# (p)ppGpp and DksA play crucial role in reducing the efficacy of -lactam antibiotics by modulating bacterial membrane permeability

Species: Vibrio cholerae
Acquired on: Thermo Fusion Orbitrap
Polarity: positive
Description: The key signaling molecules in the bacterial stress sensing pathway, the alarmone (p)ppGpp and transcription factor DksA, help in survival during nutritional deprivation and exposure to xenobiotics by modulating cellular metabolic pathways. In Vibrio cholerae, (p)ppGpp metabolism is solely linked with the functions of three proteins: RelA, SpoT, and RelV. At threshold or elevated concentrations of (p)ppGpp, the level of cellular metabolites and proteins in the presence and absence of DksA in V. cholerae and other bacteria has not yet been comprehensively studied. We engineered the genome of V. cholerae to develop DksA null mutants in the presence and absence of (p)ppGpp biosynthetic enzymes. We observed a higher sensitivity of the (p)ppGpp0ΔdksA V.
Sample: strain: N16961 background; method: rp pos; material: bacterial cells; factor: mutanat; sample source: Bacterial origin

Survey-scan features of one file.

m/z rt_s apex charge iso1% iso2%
165.0910 19 4.0e4 - - -
132.1496 31 1.2e5 - - -
119.0191 33 6.4e5 1 14 18
105.0035 33 5.6e5 1 15 -
89.1075 33 4.4e5 - - -
72.0810 33 4.3e5 - - -
84.9599 33 4.3e5 - - -
102.9704 33 3.7e5 - - -
86.9929 33 3.3e5 - - -
101.0085 33 2.4e5 - - -
132.9983 33 2.1e5 - - -
133.0347 33 1.8e5 - - -
116.9860 33 1.7e5 - - -
148.9758 33 1.6e5 - - -
285.1911 33 1.3e5 - - -
147.0139 33 1.2e5 - - -
103.1231 33 1.0e5 - - -
130.9653 33 8.4e4 - - -
301.1687 33 6.8e4 1 16 -
134.9966 33 5.9e4 - - -
137.0296 33 5.3e4 - - -
145.0346 33 5.2e4 - - -
123.0139 33 4.4e4 - - -
158.9641 36 9.6e5 - - -
297.2400 36 3.7e5 1 17 -
283.2244 36 2.0e5 1 16 -
136.0733 36 1.1e5 - - -
239.1618 36 1.0e5 - - -
309.2036 36 1.0e5 - - -
255.1567 36 7.3e4 - - -
239.1982 38 1.2e6 1 14 -
467.1020 38 2.6e5 1 27 19
393.0832 38 1.4e5 1 22 -
155.0679 38 1.4e5 - - -
161.0937 38 7.9e4 - - -
255.1721 38 7.1e4 - - -
141.0887 38 5.6e4 - - -
313.2140 38 5.3e4 - - -
174.1602 40 6.2e5 1 8 -
142.9481 40 1.5e5 - - -
164.9300 40 1.4e5 - - -
175.1190 42 9.7e4 - - -
188.1757 42 6.0e4 - - -
170.0425 43 7.7e5 - - -
98.9843 43 3.6e5 - - -
147.0765 43 1.1e5 - - -
247.0577 43 8.2e4 - - -
283.0189 43 7.4e4 - - -
173.0210 43 5.7e4 - - -
148.0605 45 5.9e6 1 5 -
130.0500 45 6.8e5 - - -
102.0551 45 1.3e5 - - -
84.0445 45 1.1e5 - - -
449.1160 45 6.1e4 - - -
203.0526 45 4.7e4 - - -
176.1030 45 4.2e4 - - -
391.1824 47 3.8e5 - - -
112.0507 47 2.2e5 - - -
223.0939 47 1.5e5 - - -
630.0710 47 5.2e4 - - -
173.0421 47 4.8e4 - - -
116.0708 49 5.5e5 - - -
608.0890 49 1.8e5 - - -
117.1023 49 1.0e5 - - -
490.1767 49 9.5e4 - - -
204.0866 49 8.1e4 - - -
222.0972 49 5.0e4 - - -
100.0758 49 4.8e4 - - -
157.0608 49 4.7e4 - - -
244.0792 49 4.4e4 - - -
131.1180 50 1.1e6 - - -
365.1056 50 5.3e5 1 13 -
325.0432 50 4.1e5 1 11 -
231.6134 50 2.7e5 2 19 -
347.0252 50 8.9e4 - - -
360.1501 50 8.6e4 - - -
325.1130 50 7.7e4 - - -
648.0951 50 6.7e4 - - -
268.0849 50 6.3e4 - - -
381.0794 50 6.2e4 - - -
336.1402 50 4.0e4 - - -
157.0108 56 2.8e5 1 6 -
218.9813 59 4.3e4 - - -
157.0352 63 7.6e4 - - -
79.0214 65 1.4e6 1 3 6
101.0033 65 2.9e5 - - -
231.6134 65 1.5e5 2 21 -
462.2196 65 1.4e5 1 22 -
118.0865 66 8.2e5 1 6 -
72.0810 68 2.1e5 1 4 -
349.0545 70 1.8e5 1 11 -
244.0929 70 1.3e5 1 10 -
395.1424 70 1.1e5 - - -
136.0619 70 6.1e4 - - -
148.0969 70 4.5e4 - - -
152.0569 72 7.1e5 1 6 -
364.0654 72 4.0e5 1 10 -
325.0881 72 1.2e5 - - -
303.1062 72 6.4e4 - - -
190.0126 72 4.1e4 - - -
113.0347 74 4.2e5 1 4 -
174.0387 74 2.0e5 1 6 -
396.1128 74 7.1e4 - - -
348.0707 75 1.5e6 1 11 1
245.0632 75 1.8e5 1 7 -
370.0524 75 6.5e4 1 15 -
198.0373 77 4.7e4 - - -
176.0554 77 4.0e4 - - -
308.0913 79 7.9e5 1 11 5
330.0731 79 6.5e4 - - -
139.0503 81 1.4e5 1 7 -
150.0585 82 7.4e5 1 6 -
133.0319 82 1.0e5 - - -
124.0394 84 5.5e6 1 6 1
165.0910 95 4.2e4 - - -
245.0632 97 9.9e4 1 7 -
215.0162 97 6.1e4 1 6 -
216.1707 98 1.8e5 1 12 -
137.0459 104 1.6e6 1 6 -
295.0663 104 4.2e5 1 11 -
159.0278 104 2.7e5 1 5 -
273.0843 104 2.4e5 1 15 -
130.0499 109 4.2e4 - - -
332.0755 120 9.1e4 1 10 -
138.1359 120 5.9e4 - - -
248.0319 121 1.7e5 1 9 -
153.1275 128 4.1e5 - - -
202.1802 128 5.9e4 1 12 -
71.0857 128 4.0e4 - - -
101.0235 132 1.2e5 1 4 -
275.0075 132 1.2e5 1 10 -
393.0342 132 7.7e4 1 15 -
141.0159 132 7.3e4 - - -
109.1013 132 5.7e4 1 12 -
202.9863 132 4.5e4 - - -
206.0482 134 1.1e5 1 9 5
165.0910 136 4.2e4 - - -
373.0982 139 1.7e5 - - -
371.1015 141 1.0e6 - - -
221.1537 141 4.7e5 - - -
372.1000 141 2.1e5 - - -
223.0637 141 1.8e5 - - -
165.0910 144 4.1e4 - - -
329.0293 146 6.8e4 1 8 -
267.0589 148 4.7e5 1 10 -
245.0769 148 4.2e5 1 9 -
113.0347 148 3.7e5 1 4 2
511.1285 148 1.3e5 1 19 4
489.1465 148 9.4e4 1 18 -
182.0814 151 8.5e5 1 11 1
165.0546 151 8.6e4 1 10 -
136.0758 153 4.9e4 1 9 -
132.1021 157 1.1e6 1 7 -
86.0966 157 2.5e5 - - -
127.1118 157 4.2e4 - - -
446.1191 164 2.3e5 - - -
102.9704 164 7.5e4 - - -
165.0910 166 4.2e4 - - -
132.1020 171 2.6e6 1 7 -
86.0966 171 4.6e5 1 6 -
176.0376 173 1.2e5 1 6 3
447.1166 182 1.6e5 - - -
307.0833 187 3.1e5 2 21 -
613.1595 187 7.5e4 1 23 8
85.1013 189 5.6e4 - - -
234.2428 198 4.3e4 - - -
445.1203 201 8.1e5 - - -
284.0990 210 3.2e5 1 10 -
152.0568 210 3.2e5 1 4 -
239.1982 217 3.7e5 1 15 -
169.0472 224 8.6e4 - - -
138.1359 224 6.3e4 - - -
380.1123 224 5.0e4 1 14 -
268.1042 228 3.8e6 1 11 -
261.1445 228 9.6e4 - - -
269.1014 228 7.0e4 - - -
136.0618 228 6.5e4 - - -
194.1176 229 1.0e5 1 12 -
489.2304 231 5.2e4 - - -
559.1508 233 6.1e5 1 22 -
307.0440 233 5.0e4 1 12 -
284.0991 235 1.0e7 1 11 1
537.1693 235 5.5e6 1 21 -
269.0882 235 5.1e6 1 11 -
137.0459 235 4.8e6 1 6 -
552.1800 235 2.9e6 1 22 -
152.0568 235 1.8e6 1 6 -
285.0962 235 1.6e5 - - -
252.1091 235 8.6e4 - - -
270.0855 235 7.5e4 - - -
353.0406 235 4.5e4 - - -
567.1906 236 5.8e5 1 20 -
306.0809 238 1.9e5 1 12 -
574.1617 238 1.7e5 1 21 -
589.1727 238 5.2e4 - - -
402.2349 238 5.0e4 - - -
880.1899 242 5.1e4 1 35 -
375.1148 244 2.9e5 - - -
268.1041 245 1.8e5 - - -
275.0751 247 1.7e5 - - -
